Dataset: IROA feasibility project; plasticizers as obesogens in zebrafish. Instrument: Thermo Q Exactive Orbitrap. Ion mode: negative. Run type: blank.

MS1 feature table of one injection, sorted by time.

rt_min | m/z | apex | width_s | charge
16.84 | 918.348 | 6.6e3 | 9 | -
16.84 | 536.180 | 5.6e3 | 2 | -
16.84 | 479.353 | 5.5e3 | 3 | -
16.84 | 91.030 | 1.6e4 | 3 | -
16.84 | 90.998 | 7.3e3 | 6 | -
16.84 | 210.009 | 6.2e3 | 3 | -
16.84 | 288.859 | 5.9e3 | 3 | -
16.85 | 121.944 | 3.1e4 | 23 | -
16.85 | 170.944 | 2.2e4 | 23 | -
16.85 | 208.014 | 1.3e4 | 22 | -
16.85 | 196.025 | 1.3e4 | 33 | -
16.85 | 137.987 | 1.7e4 | 19 | -
16.85 | 500.854 | 1.2e4 | 18 | -
16.85 | 646.858 | 9.8e3 | 12 | -
16.85 | 630.885 | 9.1e3 | 16 | -
16.85 | 112.955 | 8.7e3 | 24 | -
16.85 | 286.861 | 7.7e3 | 9 | -
16.85 | 172.958 | 7.3e3 | 16 | -
16.86 | 137.006 | 9.7e3 | 13 | -
16.86 | 122.976 | 6.3e3 | 4 | -
16.86 | 916.359 | 5.8e3 | 1 | -
16.86 | 138.971 | 5.4e3 | 2 | -
16.86 | 228.902 | 1.3e4 | 23 | -
16.86 | 176.843 | 1.1e4 | 19 | -
16.86 | 620.855 | 8.4e3 | 14 | -
16.87 | 113.989 | 4.6e4 | 494 | -
16.87 | 636.827 | 7.9e3 | 15 | -
16.87 | 162.982 | 3.9e4 | 117 | -
16.87 | 943.369 | 7.3e3 | 3 | -
16.87 | 108.031 | 6.7e3 | 6 | -
16.87 | 164.836 | 6.2e3 | 9 | -
16.88 | 138.860 | 8.5e3 | 4 | -
16.88 | 112.015 | 6.1e3 | 10 | -
16.88 | 208.935 | 5.6e3 | 3 | -
16.88 | 80.974 | 2.6e4 | 33 | -
16.88 | 180.840 | 7.8e3 | 8 | -
16.89 | 92.928 | 2.5e4 | 25 | -
16.89 | 91.030 | 2.1e4 | 6 | -
16.89 | 94.925 | 1.8e4 | 19 | -
16.89 | 93.020 | 1.6e4 | 10 | -
16.89 | 926.385 | 1.4e4 | 27 | -
16.89 | 444.893 | 1.2e4 | 16 | -
16.89 | 945.366 | 7.4e3 | 5 | -
16.89 | 570.839 | 8.0e3 | 14 | -
16.90 | 374.906 | 3.3e4 | 70 | -
16.90 | 406.866 | 6.8e3 | 3 | -
16.90 | 698.874 | 5.4e3 | 3 | -
16.91 | 162.839 | 1.9e4 | 22 | -
16.91 | 240.928 | 1.7e4 | 26 | -
16.91 | 87.008 | 1.3e4 | 21 | -
16.91 | 82.971 | 1.2e4 | 11 | -
16.91 | 416.895 | 1.1e4 | 40 | -
16.91 | 218.987 | 7.8e3 | 5 | -
16.91 | 194.988 | 7.4e3 | 7 | -
16.91 | 520.909 | 2.9e4 | 42 | -
16.91 | 114.990 | 2.0e4 | 37 | -
16.91 | 296.890 | 2.0e4 | 24 | -
16.91 | 503.203 | 6.4e3 | 6 | -
16.92 | 112.999 | 3.3e4 | 9 | -
16.92 | 168.989 | 9.0e3 | 19 | -
16.92 | 560.809 | 6.4e3 | 5 | -
16.92 | 656.882 | 6.0e3 | 3 | -
16.92 | 376.903 | 1.2e4 | 23 | -
16.92 | 126.881 | 9.1e3 | 16 | -
16.93 | 364.878 | 1.3e4 | 22 | -
16.93 | 94.980 | 9.5e3 | 32 | -
16.94 | 916.346 | 5.4e3 | 1 | -
16.95 | 92.007 | 2.8e4 | 6 | -
16.95 | 568.840 | 1.1e4 | 15 | -
16.95 | 323.910 | 5.8e3 | 2 | -
16.95 | 298.887 | 1.3e4 | 19 | -
16.95 | 512.879 | 8.6e3 | 6 | -
16.95 | 951.237 | 8.3e3 | 4 | -
16.96 | 578.868 | 1.5e4 | 27 | -
16.96 | 580.866 | 7.1e3 | 7 | -
16.96 | 751.549 | 7.0e3 | 6 | -
16.96 | 558.810 | 5.5e3 | 4 | -
16.96 | 112.953 | 9.1e3 | 5 | -
16.96 | 434.862 | 7.1e3 | 11 | -
16.97 | 89.024 | 1.4e4 | 4 | -
16.97 | 178.842 | 1.1e4 | 24 | -
16.97 | 137.967 | 8.9e3 | 19 | -
16.97 | 502.849 | 8.9e3 | 14 | -
16.97 | 128.959 | 7.5e3 | 9 | -
16.97 | 262.976 | 7.1e3 | 7 | -
16.97 | 213.015 | 1.4e4 | 24 | -
16.97 | 154.037 | 1.0e4 | 15 | -
16.97 | 230.900 | 9.5e3 | 14 | -
16.98 | 452.921 | 4.2e4 | 108 | -
16.98 | 442.893 | 2.9e4 | 33 | -
16.98 | 118.992 | 2.8e4 | 158 | -
16.98 | 432.864 | 1.1e4 | 19 | -
16.98 | 944.360 | 7.8e3 | 2 | -
16.98 | 333.938 | 7.6e3 | 8 | -
16.98 | 212.979 | 7.4e3 | 14 | -
16.98 | 489.183 | 6.6e3 | 2 | -
16.98 | 134.895 | 5.7e3 | 3 | -
16.99 | 896.559 | 8.1e3 | 9 | 1
16.99 | 538.127 | 6.7e3 | 2 | -
16.99 | 83.036 | 1.2e4 | 1 | -
16.99 | 164.836 | 5.9e3 | 2 | -
17.00 | 141.067 | 2.2e4 | 18 | -
17.00 | 854.589 | 5.5e3 | 3 | -
17.00 | 510.880 | 2.3e4 | 26 | -
17.00 | 100.933 | 1.5e4 | 4 | -
17.00 | 928.380 | 8.0e3 | 2 | -
17.01 | 173.083 | 4.3e4 | 2 | -
17.01 | 195.068 | 3.8e4 | 3 | -
17.01 | 222.078 | 2.8e4 | 2 | -
17.01 | 207.068 | 9.8e3 | 4 | -
17.02 | 150.055 | 4.4e4 | 1 | -
17.02 | 150.042 | 2.5e4 | 1 | -
17.02 | 215.069 | 2.4e4 | 1 | -
17.02 | 224.069 | 1.9e4 | 1 | -
17.02 | 173.059 | 4.6e4 | 2 | -
17.02 | 148.945 | 4.6e4 | 1 | -
17.02 | 173.035 | 4.3e4 | 1 | -
17.02 | 175.050 | 4.2e4 | 1 | -
17.02 | 223.074 | 4.0e4 | 2 | -
17.02 | 174.055 | 4.0e4 | 2 | -
17.02 | 175.026 | 3.9e4 | 1 | -
17.02 | 167.939 | 3.7e4 | 1 | -
17.02 | 100.999 | 3.7e4 | 1 | -
17.02 | 193.027 | 3.7e4 | 2 | -
17.02 | 163.026 | 3.7e4 | 1 | -
17.02 | 177.042 | 3.6e4 | 1 | -
17.02 | 174.031 | 3.6e4 | 2 | -
17.02 | 164.034 | 3.6e4 | 2 | -
17.02 | 168.021 | 3.5e4 | 1 | -
17.02 | 213.053 | 3.3e4 | 1 | -
17.02 | 185.034 | 3.2e4 | 2 | -
17.02 | 193.051 | 3.0e4 | 1 | -
17.02 | 208.051 | 2.6e4 | 1 | -
17.02 | 201.053 | 2.6e4 | 1 | -
17.02 | 179.057 | 2.6e4 | 1 | -
17.02 | 198.066 | 2.5e4 | 1 | -
17.02 | 189.042 | 2.4e4 | 2 | -
17.02 | 198.054 | 2.3e4 | 1 | -
17.02 | 212.068 | 2.2e4 | 1 | -
17.02 | 137.023 | 2.2e4 | 2 | -
17.02 | 220.063 | 2.1e4 | 3 | -
17.02 | 210.054 | 2.1e4 | 2 | -
17.02 | 199.037 | 1.8e4 | 1 | -
17.02 | 114.935 | 1.8e4 | 2 | -
17.02 | 112.028 | 1.8e4 | 1 | -
17.02 | 236.069 | 1.8e4 | 1 | -
17.02 | 190.016 | 1.7e4 | 1 | -
17.02 | 227.069 | 1.7e4 | 1 | -
17.02 | 207.042 | 4.3e4 | 2 | -
17.02 | 192.032 | 4.2e4 | 2 | -
17.02 | 195.055 | 4.0e4 | 3 | -
17.02 | 181.040 | 3.8e4 | 4 | -
17.02 | 168.056 | 3.8e4 | 2 | -
17.02 | 181.027 | 3.6e4 | 2 | -
17.02 | 208.063 | 3.6e4 | 4 | -
17.02 | 169.015 | 3.4e4 | 2 | -
17.02 | 194.035 | 3.2e4 | 2 | -
17.02 | 197.047 | 3.1e4 | 2 | -
17.02 | 163.039 | 2.8e4 | 2 | -
17.02 | 160.015 | 2.8e4 | 1 | -
17.02 | 221.058 | 2.7e4 | 2 | -
17.02 | 197.071 | 2.6e4 | 2 | -
17.02 | 180.044 | 2.4e4 | 2 | -
17.02 | 78.009 | 2.2e4 | 1 | -
17.02 | 89.017 | 1.2e4 | 2 | -
17.02 | 209.070 | 1.1e4 | 2 | -
17.02 | 234.053 | 1.0e4 | 2 | -
17.02 | 151.039 | 9.4e3 | 4 | -
17.02 | 201.042 | 8.3e3 | 1 | -
17.02 | 189.053 | 8.2e3 | 2 | -
17.03 | 76.006 | 4.4e4 | 5 | -
17.03 | 146.060 | 4.2e4 | 4 | -
17.03 | 184.051 | 4.0e4 | 2 | -
17.03 | 210.066 | 3.8e4 | 2 | -
17.03 | 206.047 | 3.5e4 | 2 | -
17.03 | 152.025 | 3.3e4 | 4 | -
17.03 | 179.023 | 3.0e4 | 1 | -
17.03 | 191.036 | 1.8e4 | 1 | -
17.03 | 126.936 | 1.1e4 | 3 | -
17.03 | 195.031 | 1.1e4 | 1 | -
17.03 | 152.013 | 3.0e4 | 2 | -
17.03 | 186.054 | 2.5e4 | 2 | -
17.03 | 196.038 | 1.6e4 | 2 | -
17.03 | 207.055 | 9.9e3 | 3 | -
17.03 | 178.029 | 1.9e4 | 2 | -
17.03 | 80.974 | 1.8e4 | 1 | -
17.04 | 98.012 | 4.3e4 | 3 | -
17.04 | 196.050 | 3.2e4 | 2 | -
17.04 | 85.029 | 2.1e4 | 1 | -
17.04 | 192.044 | 1.7e4 | 2 | -
17.04 | 219.043 | 7.2e3 | 3 | -
17.05 | 133.004 | 7.9e3 | 3 | -
17.05 | 172.075 | 6.3e3 | 2 | -
17.05 | 136.027 | 2.0e4 | 5 | -
17.05 | 122.965 | 1.6e4 | 4 | -
17.06 | 89.987 | 1.5e4 | 3 | -
17.06 | 83.046 | 7.3e3 | 3 | -
17.06 | 110.012 | 2.1e4 | 5 | -
17.06 | 98.012 | 3.8e4 | 1 | -
17.06 | 193.039 | 2.6e4 | 2 | -
